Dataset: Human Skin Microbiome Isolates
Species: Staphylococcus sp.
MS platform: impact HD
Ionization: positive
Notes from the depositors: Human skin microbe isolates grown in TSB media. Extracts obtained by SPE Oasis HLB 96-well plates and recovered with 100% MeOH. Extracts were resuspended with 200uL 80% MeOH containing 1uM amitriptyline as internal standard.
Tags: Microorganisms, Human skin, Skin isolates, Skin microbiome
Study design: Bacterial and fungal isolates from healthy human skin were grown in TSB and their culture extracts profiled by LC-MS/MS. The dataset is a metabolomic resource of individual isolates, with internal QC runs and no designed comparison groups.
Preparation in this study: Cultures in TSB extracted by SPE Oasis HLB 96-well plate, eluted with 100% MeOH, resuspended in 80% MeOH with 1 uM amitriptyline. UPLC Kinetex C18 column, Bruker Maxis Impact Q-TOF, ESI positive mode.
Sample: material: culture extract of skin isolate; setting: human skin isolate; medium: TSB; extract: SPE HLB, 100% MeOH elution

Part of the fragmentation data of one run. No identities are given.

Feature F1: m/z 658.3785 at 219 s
mz = [70.029,120.052,169.111,211.125,217.115,245.098,246.101,342.171,427.265,455.260,472.288,583.323,584.326,638.352]
rel = [1033,1013,812,956,858,9999,1542,2197,950,2047,961,3774,1511,865]

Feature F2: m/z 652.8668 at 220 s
mz = [116.042,169.111,227.085,245.101,310.128,342.171,381.205,409.201,410.205,455.261,508.274,509.276,583.324,584.324]
rel = [4365,6244,2876,3017,4204,5390,5644,9999,2937,5248,6889,2406,7602,3091]

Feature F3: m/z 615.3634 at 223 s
mz = [116.042,120.053,169.112,195.093,197.109,217.115,226.101,227.084,245.112,342.170,427.265,455.260,583.321,584.328]
rel = [9999,6659,3078,3237,3281,4184,3073,4882,4619,9735,4499,7221,8319,3169]

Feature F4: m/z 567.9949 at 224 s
mz = [70.029,86.063,118.057,169.111,170.113,183.128,197.109,231.153,338.125,404.719,409.201,437.198,510.800,511.301]
rel = [2390,3242,1294,9999,1133,1400,2910,3054,4270,1167,3108,3261,1623,1094]

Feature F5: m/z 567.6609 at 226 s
mz = [70.029,86.063,118.058,169.111,170.114,183.128,197.108,231.153,338.124,404.719,409.201,437.197,510.799,511.301]
rel = [2236,3823,1684,9999,1449,2076,3340,2929,4926,1207,3044,3813,2004,1322]

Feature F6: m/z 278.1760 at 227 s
mz = [91.022,105.039,117.041,129.043,155.061,178.056,179.063,191.065,203.066,204.073,205.081,218.090,233.115,278.176]
rel = [4533,5283,6005,2370,3442,2871,3379,9999,3086,3017,5380,6948,6249,2462]

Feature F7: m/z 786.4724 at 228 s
mz = [86.063,183.128,211.125,231.153,280.152,324.216,393.241,421.240,441.301,478.262,566.317,566.819,614.846,615.346]
rel = [4355,5126,5405,9999,2328,2494,4191,3369,6035,3901,2910,1931,2347,1896]

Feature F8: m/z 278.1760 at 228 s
mz = [91.022,105.040,117.041,155.061,178.056,179.063,191.065,192.071,203.065,204.073,205.081,218.091,233.115,278.176]
rel = [4311,5346,6118,3845,3376,3720,9999,2263,3125,3071,5000,6508,7475,2820]

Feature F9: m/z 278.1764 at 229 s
mz = [91.022,105.040,117.041,155.061,178.055,179.064,191.065,192.070,203.066,204.073,205.082,218.091,233.115,278.176]
rel = [5122,6425,6928,3493,3332,3877,9999,2597,3574,3879,5444,6894,6464,2863]

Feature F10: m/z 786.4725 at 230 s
mz = [70.029,86.063,183.128,189.065,211.125,231.153,280.152,324.217,393.241,421.238,441.300,478.262,566.319,614.843]
rel = [2749,5864,5966,3008,6039,9999,2702,2448,4511,2832,6201,4370,3098,2802]

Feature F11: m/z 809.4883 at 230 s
mz = [120.053,189.066,245.113,263.125,279.157,342.172,360.182,361.186,376.214,473.272,474.274,475.277,638.351,751.437]
rel = [442,582,505,674,416,756,2739,712,1158,9999,3237,614,477,516]

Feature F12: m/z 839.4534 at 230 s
mz = [169.111,227.085,263.126,310.128,381.205,409.201,410.204,480.277,489.234,508.274,509.276,583.323,584.324,607.344]
rel = [2060,2391,1598,1697,3303,8119,1881,2280,2751,9999,2741,4831,1620,3628]

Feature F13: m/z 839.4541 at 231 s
mz = [169.111,227.085,263.126,310.127,381.206,409.201,410.205,480.278,489.232,508.273,509.276,583.321,584.324,607.344]
rel = [3654,2978,2031,2234,3762,9999,2065,2189,3147,9906,3049,5375,2036,4108]

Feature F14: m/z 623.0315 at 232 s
mz = [189.066,331.943,351.950,393.963,413.970,415.965,455.982,457.978,475.989,477.985,540.004,541.008,558.015,623.031]
rel = [1754,1333,843,2363,1583,1389,2078,707,2365,3913,9999,877,3179,8224]

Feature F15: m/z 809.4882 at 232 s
mz = [86.063,120.052,183.126,189.066,211.127,245.112,263.124,279.156,360.182,361.185,376.215,473.271,474.274,475.277]
rel = [771,995,629,1268,669,661,1034,622,2585,789,1257,9999,3003,687]

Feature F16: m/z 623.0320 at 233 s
mz = [189.066,289.931,331.943,351.950,393.962,413.970,415.966,455.982,475.990,477.985,540.004,541.006,558.015,623.031]
rel = [1700,715,1317,942,2492,1421,1350,2056,2396,3621,9999,810,3402,7340]

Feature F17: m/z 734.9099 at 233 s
mz = [70.030,86.027,86.063,120.053,129.075,171.055,183.127,189.066,190.069,199.088,227.084,263.125,583.327,680.395]
rel = [525,889,1493,609,467,587,550,9999,885,487,674,763,636,731]

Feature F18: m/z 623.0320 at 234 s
mz = [189.066,331.943,351.951,393.963,413.970,415.965,455.983,457.978,475.989,477.984,540.004,541.008,558.015,623.032]
rel = [928,1443,913,2658,1522,1430,2046,848,2491,4156,9999,1051,3405,8074]

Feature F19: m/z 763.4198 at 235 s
mz = [70.029,86.027,86.063,120.052,155.056,171.054,183.128,189.066,190.072,211.124,229.137,263.126,360.183,601.337]
rel = [828,818,1484,673,763,1040,799,9999,740,843,779,871,1141,608]

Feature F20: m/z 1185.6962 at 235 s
mz = [189.065,284.184,431.224,488.247,573.344,601.335,602.339,714.419,789.419,790.421,884.532,997.613,998.620,1185.698]
rel = [1220,1172,1997,1261,1992,4453,1421,1433,5288,2256,1821,4650,2406,9999]

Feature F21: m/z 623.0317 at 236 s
mz = [189.066,289.929,331.943,351.950,393.963,413.970,415.966,455.983,475.989,477.985,540.004,541.005,558.014,623.032]
rel = [687,791,1289,948,2219,1614,1325,2139,2357,3770,9999,861,3158,7532]

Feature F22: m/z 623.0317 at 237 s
mz = [189.067,289.930,331.943,351.951,393.963,413.970,415.966,455.982,475.989,477.984,540.004,541.005,558.015,623.031]
rel = [2044,851,1390,883,2435,1583,1236,2107,2164,3558,9999,812,3089,7635]

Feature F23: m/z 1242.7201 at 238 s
mz = [341.206,426.302,431.223,488.246,573.336,601.335,602.337,771.443,789.416,790.419,884.533,1054.638,1055.636,1242.719]
rel = [1195,1258,1155,1417,1784,3974,1597,1675,5566,1949,1249,3410,1916,9999]

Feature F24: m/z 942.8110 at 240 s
mz = [86.063,130.023,147.051,183.128,201.102,212.082,231.152,258.093,292.116,341.136,421.169,441.300,470.183,487.209]
rel = [3603,3838,5146,3261,3359,3806,4011,3791,3022,4223,3359,4294,4851,9999]

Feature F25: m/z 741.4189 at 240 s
mz = [86.063,120.052,231.153,255.097,263.123,283.094,284.099,307.099,380.152,381.155,465.246,493.240,494.244,606.327]
rel = [695,1344,809,2629,721,6186,1494,680,9999,2973,1209,3513,1200,1107]

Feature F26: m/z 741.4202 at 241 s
mz = [70.030,86.063,120.052,129.074,171.054,227.099,255.098,263.124,283.094,284.097,380.152,381.155,465.244,493.240]
rel = [785,1070,1559,772,824,1067,4751,894,9999,1638,8056,1988,1153,2038]

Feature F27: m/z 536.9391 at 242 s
mz = [70.029,84.048,120.052,129.074,136.048,169.110,171.053,197.108,217.115,226.135,263.123,264.126,389.180,535.323]
rel = [2893,1965,1965,3169,2049,2510,1546,2397,2138,3752,9999,1617,1903,3635]

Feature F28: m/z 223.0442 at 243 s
mz = [73.012,130.973,132.985,166.999,169.013,180.960,190.980,191.984,192.976,207.013,208.992,209.994,210.989]
rel = [628,564,438,520,1192,577,8256,564,1179,6523,9999,1288,1078]

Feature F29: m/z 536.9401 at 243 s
mz = [70.029,84.047,120.053,129.074,136.049,166.063,169.110,197.108,217.113,226.138,245.113,263.124,264.126,535.320]
rel = [3213,3117,3208,5317,3430,1647,3549,1777,1937,2998,1943,9999,1903,4233]

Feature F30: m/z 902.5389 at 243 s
mz = [86.063,120.052,171.053,239.158,279.159,313.213,318.135,341.210,426.301,427.303,449.233,450.237,454.296,902.544]
rel = [730,1138,1738,1016,919,1059,1590,1907,1691,668,9999,2778,1039,2883]

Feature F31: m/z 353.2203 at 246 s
mz = [119.055,129.075,130.038,130.972,136.049,185.111,186.111,188.059,193.071,203.086,259.153,335.204,351.207,353.218]
rel = [701,797,643,600,648,738,600,669,717,606,1998,818,1472,9999]

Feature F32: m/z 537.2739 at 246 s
mz = [70.029,84.047,110.041,120.052,129.075,136.049,169.110,197.108,226.137,245.110,263.125,326.163,535.287,535.326]
rel = [2932,1908,1334,3423,4633,2013,4336,2663,3318,1573,9999,1345,1709,2644]

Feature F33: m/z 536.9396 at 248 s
mz = [70.030,84.047,86.063,120.052,129.074,136.049,166.062,169.111,226.137,263.124,264.126,326.160,389.177,535.322]
rel = [4167,1918,1876,4001,4257,2683,1888,3813,3361,9999,1687,1722,1835,3134]

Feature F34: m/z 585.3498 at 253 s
mz = [70.029,110.041,120.051,129.075,136.049,169.110,197.109,226.138,229.198,263.124,266.146,285.229,286.233,301.102]
rel = [604,1097,627,854,576,727,515,567,397,1743,624,9999,2556,732]

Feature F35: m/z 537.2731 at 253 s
mz = [70.030,110.041,120.051,127.059,129.075,136.048,169.110,226.136,229.136,240.118,258.128,263.123,326.159,535.326]
rel = [5571,1843,3459,1738,5732,2118,3291,4162,1867,2658,2013,9999,2320,2553]

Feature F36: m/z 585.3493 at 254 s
mz = [70.029,84.047,110.042,120.051,129.075,169.110,197.107,217.116,226.137,263.124,285.229,286.231,301.104,558.020]
rel = [1418,727,1565,828,1996,897,966,757,1317,3195,9999,2455,682,654]

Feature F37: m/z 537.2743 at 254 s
mz = [70.029,84.047,86.063,110.042,120.052,129.075,136.050,169.111,197.108,217.115,226.137,263.125,326.158,535.322]
rel = [2499,2043,1875,1742,2910,3701,3310,4121,1994,1987,3674,9999,2057,3352]

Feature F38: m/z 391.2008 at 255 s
mz = [70.029,109.070,110.042,115.057,120.053,130.975,148.985,191.001,231.110,277.160,373.953,389.212,391.201]
rel = [471,356,170,148,222,256,193,152,219,165,148,1086,9999]

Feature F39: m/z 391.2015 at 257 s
mz = [84.049,95.054,105.040,120.052,129.076,136.052,147.090,148.992,155.057,177.070,195.057,373.179,389.212,391.201]
rel = [554,368,350,422,863,318,354,686,391,395,331,350,1730,9999]

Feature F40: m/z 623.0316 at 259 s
mz = [289.930,299.245,331.943,351.951,393.963,413.969,415.965,455.982,475.988,477.985,540.003,541.007,558.015,623.031]
rel = [805,2005,1460,965,2562,1506,1499,2218,2594,3893,9999,904,3310,7811]

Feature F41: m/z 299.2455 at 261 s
mz = [84.047,85.068,95.053,98.953,101.076,103.008,111.061,129.075,130.059,136.974,154.985,266.067,284.075,299.242]
rel = [9999,580,695,1313,354,559,821,991,782,326,1178,459,388,326]

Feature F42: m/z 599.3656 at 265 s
mz = [70.030,84.047,86.064,120.052,129.074,143.055,171.053,226.137,243.214,263.124,299.245,300.249,301.101,599.364]
rel = [334,606,260,324,1041,357,306,421,341,302,9999,1849,864,1343]

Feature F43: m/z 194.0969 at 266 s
mz = [70.030,98.028,106.034,107.043,111.996,124.084,134.034,135.038,150.030,151.038,154.048,166.063,169.110,179.073]
rel = [787,1081,668,445,417,429,7074,413,2668,9999,970,1578,811,1467]

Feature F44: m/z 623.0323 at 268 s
mz = [289.930,331.943,351.951,393.963,413.971,415.965,455.982,457.977,475.989,477.985,540.004,541.007,558.015,623.031]
rel = [777,1310,974,2359,1568,1416,1852,590,2320,4081,9999,926,3181,7987]

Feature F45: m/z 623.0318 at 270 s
mz = [289.930,331.943,351.951,393.962,413.970,415.965,455.983,457.977,475.989,477.984,540.004,541.007,558.015,623.032]
rel = [788,1253,906,2663,1692,1384,2028,726,2252,3974,9999,871,3351,7944]

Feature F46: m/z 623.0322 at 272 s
mz = [289.930,331.943,351.950,393.963,413.970,415.966,455.982,457.976,475.989,477.985,540.004,541.006,558.015,623.031]
rel = [930,1359,1032,2508,1683,1546,2242,668,2468,3931,9999,829,3343,7592]

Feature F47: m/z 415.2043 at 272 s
mz = [91.022,107.055,117.040,119.057,120.061,133.038,135.053]
rel = [548,1176,233,9999,933,290,1396]

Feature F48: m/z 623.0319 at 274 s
mz = [289.930,331.943,351.951,393.963,413.971,415.965,455.981,457.979,475.989,477.984,540.003,541.007,558.015,623.031]
rel = [698,1230,862,2075,1340,1376,1815,646,2112,3521,9999,777,3194,8160]

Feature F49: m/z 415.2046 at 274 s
mz = [91.022,103.024,107.056,108.058,119.057,120.060,135.054]
rel = [445,220,644,257,9999,1537,1428]

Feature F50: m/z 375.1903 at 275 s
mz = [154.992,179.031,195.063,211.059,287.096,302.121,319.124,343.163,344.166,345.163,358.187,359.190,360.188,375.190]
rel = [465,897,528,1900,377,696,1183,6689,1872,400,9999,2663,644,9711]

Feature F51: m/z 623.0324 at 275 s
mz = [289.931,331.943,351.951,393.963,413.970,415.965,455.982,457.977,475.989,477.985,540.004,541.004,558.014,623.031]
rel = [729,1259,902,2341,1542,1295,2072,688,2234,3802,9999,860,3234,7774]

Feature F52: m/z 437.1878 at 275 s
mz = [70.029,110.041,129.075,130.974,303.107,358.185,375.189,397.174,398.174,412.173,415.186,416.191,435.264,437.187]
rel = [254,319,346,246,462,257,837,6435,1172,208,1374,259,273,9999]

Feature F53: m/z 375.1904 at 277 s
mz = [154.992,179.031,195.063,211.060,287.097,302.121,319.124,343.162,344.166,345.163,358.187,359.190,360.188,375.190]
rel = [500,1066,543,2113,410,732,1167,7089,2189,396,9999,2815,624,9984]

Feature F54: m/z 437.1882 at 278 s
mz = [70.030,110.042,129.075,136.049,183.128,299.245,358.185,375.191,397.174,398.174,399.171,415.183,435.260,437.185]
rel = [398,911,891,340,524,954,634,1017,9999,2109,592,2123,468,1407]

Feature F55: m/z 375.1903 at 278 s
mz = [154.991,179.031,195.063,211.059,287.096,302.121,319.125,343.163,344.166,345.163,358.187,359.190,360.186,375.190]
rel = [534,1046,528,1981,384,814,1213,7411,2149,456,9999,2768,618,9564]

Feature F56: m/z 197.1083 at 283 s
mz = [70.030,72.046,77.003,91.021,98.029,98.945,105.003,119.022,124.084,153.040,154.049,169.111,180.080,197.107]
rel = [3293,1280,1416,2442,2386,1074,7509,3127,4050,1774,9999,1138,1217,4233]

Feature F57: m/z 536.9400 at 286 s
mz = [70.030,84.047,136.050,169.111,197.109,263.123,405.156,443.171,461.182,462.189,479.192,480.196,534.383,535.252]
rel = [1285,546,785,881,562,2595,549,1064,9999,1761,3088,562,627,660]

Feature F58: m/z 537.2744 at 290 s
mz = [84.046,120.054,129.075,169.110,217.115,240.117,263.125,264.126,443.174,444.172,461.185,462.183,479.197,480.196]
rel = [672,720,1243,907,748,1008,2759,710,2370,1204,9999,1780,1506,758]

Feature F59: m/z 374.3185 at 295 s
mz = [81.040,84.048,98.944,112.962,130.975,148.987,149.993,166.997,223.029,255.217,256.223,299.142]
rel = [541,629,541,548,3398,1484,746,621,1710,9999,1228,768]

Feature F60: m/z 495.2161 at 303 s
mz = [102.023,105.003,106.006,129.075,184.052,195.064,211.057,327.278,373.177,374.172,439.151,478.210,479.213,495.216]
rel = [343,5253,990,604,356,471,1212,421,389,513,1440,536,356,9999]

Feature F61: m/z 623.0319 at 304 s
mz = [289.930,331.944,351.950,393.963,413.969,415.966,455.982,457.979,475.989,477.986,540.003,541.005,558.014,623.031]
rel = [816,1292,816,2351,1631,1327,2112,624,2306,3935,9999,816,3259,7400]

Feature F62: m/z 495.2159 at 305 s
mz = [70.031,105.003,106.005,136.049,154.989,211.061,212.062,327.279,373.171,439.150,440.155,478.213,479.211,495.216]
rel = [270,6572,564,261,303,1546,227,388,421,1708,567,525,354,9999]

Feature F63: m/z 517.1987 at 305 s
mz = [110.042,129.074,130.976,148.985,184.051,213.035,226.137,390.180,515.363,517.199]
rel = [382,387,361,458,738,351,387,336,1012,9999]

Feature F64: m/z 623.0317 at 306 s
mz = [289.930,331.943,351.949,393.963,413.971,415.966,455.982,457.977,475.989,477.985,540.003,541.005,558.015,623.032]
rel = [773,1250,976,2341,1456,1350,1760,662,2334,3700,9999,809,3273,7216]

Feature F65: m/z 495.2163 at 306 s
mz = [105.003,106.007,129.074,154.995,195.064,211.060,373.181,374.178,422.149,439.153,440.160,478.209,479.218,495.216]
rel = [8593,1031,388,338,454,1743,566,330,328,1334,611,447,360,9999]

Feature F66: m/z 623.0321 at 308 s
mz = [289.930,331.942,351.950,393.962,413.970,415.965,455.982,457.978,475.990,477.985,540.003,541.005,558.015,623.031]
rel = [911,1306,991,2421,1590,1412,2164,570,2200,3942,9999,818,3394,7184]

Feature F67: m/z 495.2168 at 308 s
mz = [86.063,105.003,106.007,130.975,195.064,211.059,212.063,373.173,374.181,439.152,440.153,478.219,493.310,495.216]
rel = [428,7709,1117,375,393,1775,393,790,539,1726,1218,388,676,9999]

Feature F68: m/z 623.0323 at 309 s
mz = [289.929,331.944,351.950,393.963,413.969,415.966,455.982,457.979,475.989,477.985,540.003,541.005,558.014,623.031]
rel = [793,1331,1001,2471,1673,1373,1919,744,2407,3899,9999,906,3408,7468]

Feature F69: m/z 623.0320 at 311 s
mz = [289.931,331.942,351.951,393.962,413.970,415.966,455.983,457.978,475.989,477.984,540.004,541.005,558.015,623.032]
rel = [845,1459,974,2518,1615,1509,2085,707,2589,3982,9999,828,3370,7375]

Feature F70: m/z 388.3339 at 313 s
mz = [95.052,105.040,114.062,132.074,133.078,148.991,150.089,283.249,284.253,285.255,388.332]
rel = [435,440,875,6767,956,635,1119,9999,2842,451,1357]

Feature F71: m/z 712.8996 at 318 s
mz = [86.063,129.075,187.123,199.160,201.102,229.102,231.062,258.094,284.147,286.127,302.105,399.129,417.137,530.226]
rel = [3620,1727,1633,1467,4621,1716,9999,2148,2095,1953,4326,1538,4431,1722]

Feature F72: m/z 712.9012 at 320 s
mz = [86.062,129.075,159.068,187.122,201.104,229.101,231.063,247.059,258.092,286.126,302.103,399.126,417.136,418.140]
rel = [2335,1784,1896,1324,3488,1860,9999,1501,1082,1593,3933,2193,2597,1047]

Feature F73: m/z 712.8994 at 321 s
mz = [86.064,199.161,201.102,229.102,231.062,247.060,258.092,284.145,286.127,302.104,399.124,417.135,422.266,530.224]
rel = [2961,1876,4506,2024,9999,1876,1960,1813,1693,3484,1777,4294,1516,2115]

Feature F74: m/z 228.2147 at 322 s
mz = [74.025,88.042,102.060,130.096,144.115,149.082,181.074,228.214]
rel = [904,954,1332,1072,558,409,520,9999]

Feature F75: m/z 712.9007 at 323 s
mz = [86.064,129.075,187.123,201.103,203.065,231.063,233.059,258.092,286.128,300.143,302.104,399.127,417.137,530.226]
rel = [1518,1904,1644,5039,1948,9999,1467,2328,1765,1942,3471,1922,4365,1455]

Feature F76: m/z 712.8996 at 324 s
mz = [86.063,129.075,199.161,201.102,229.100,231.063,232.064,247.057,300.142,302.106,385.200,399.128,417.137,530.225]
rel = [4409,2173,1416,3828,2008,9999,1411,1564,2070,3396,1911,1411,3276,1553]

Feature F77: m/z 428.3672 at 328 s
mz = [110.041,135.089,309.266,310.270,311.281,428.367]
rel = [275,255,9999,2445,278,1366]

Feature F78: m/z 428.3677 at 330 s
mz = [95.054,309.266,310.268,311.275]
rel = [716,9999,2988,483]

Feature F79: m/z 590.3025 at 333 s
mz = [164.101,244.068,265.129,310.299,311.283,312.286,313.290,510.338,547.282,548.289]
rel = [235,596,250,253,9999,2383,496,435,528,235]

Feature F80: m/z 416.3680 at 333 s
mz = [130.973,166.959,283.249,284.252,297.266,298.271,299.268]
rel = [374,308,6943,2203,9999,2844,312]

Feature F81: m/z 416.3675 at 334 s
mz = [81.037,283.249,284.253,297.267,298.270,299.275,416.363]
rel = [248,5605,1307,9999,1803,278,951]

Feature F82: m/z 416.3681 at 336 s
mz = [84.047,283.248,284.252,297.266,298.270,344.034,416.363]
rel = [403,6591,1786,9999,1876,469,740]

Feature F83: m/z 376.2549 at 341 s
mz = [86.028,117.041,119.057,120.061,131.058,138.066,143.061,145.076,146.079,157.075,159.092,160.097,185.112,376.257]
rel = [1750,2446,5273,665,2023,487,635,9999,862,594,4172,551,890,1167]

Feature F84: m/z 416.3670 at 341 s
mz = [70.029,88.044,114.064,119.056,132.075,133.079,150.087,251.032,283.249,297.269,307.096,311.282,312.286,416.367]
rel = [283,593,959,307,6972,1005,916,1382,625,361,721,9999,2230,2270]

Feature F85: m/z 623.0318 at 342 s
mz = [289.931,331.943,351.951,393.964,413.970,415.966,455.983,457.977,475.989,477.986,540.003,541.005,558.015,623.031]
rel = [631,1057,903,2129,1470,1356,1798,541,2411,3672,9999,764,2861,6827]

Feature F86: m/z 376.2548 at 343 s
mz = [86.027,117.041,119.057,120.059,129.043,131.059,145.076,146.079,157.078,159.093,160.097,171.093,185.109,376.255]
rel = [1369,3003,7924,712,438,1463,9999,1529,565,5390,666,801,572,1127]

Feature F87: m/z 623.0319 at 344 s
mz = [289.930,331.943,351.950,393.963,413.970,415.965,455.982,457.978,475.990,477.985,540.004,541.006,558.014,623.031]
rel = [784,1298,883,2345,1555,1493,2074,627,2399,3746,9999,756,3107,7557]

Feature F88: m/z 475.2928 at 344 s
mz = [251.031,252.032,269.042,307.097,308.099,309.102,363.163,364.166,365.165,419.233,420.231]
rel = [9999,1714,201,7289,2004,216,5756,1897,223,205,252]

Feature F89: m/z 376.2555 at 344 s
mz = [86.027,105.038,117.041,119.057,120.059,129.042,131.059,145.076,146.079,148.986,159.093,160.098,185.110,376.255]
rel = [2302,686,3803,9774,1081,551,2546,9999,1538,884,5278,696,873,998]

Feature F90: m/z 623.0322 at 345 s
mz = [289.930,331.943,351.949,393.963,413.970,415.965,455.983,457.978,475.990,477.985,540.004,541.005,558.014,623.032]
rel = [580,1286,808,2335,1292,1315,1940,664,2151,3668,9999,938,3369,7546]

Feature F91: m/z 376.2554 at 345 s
mz = [86.026,91.021,117.041,119.057,120.058,126.062,130.976,131.059,133.074,145.076,146.079,157.081,159.093,160.096]
rel = [2095,687,2563,6362,848,636,500,883,641,9999,1691,742,3413,424]
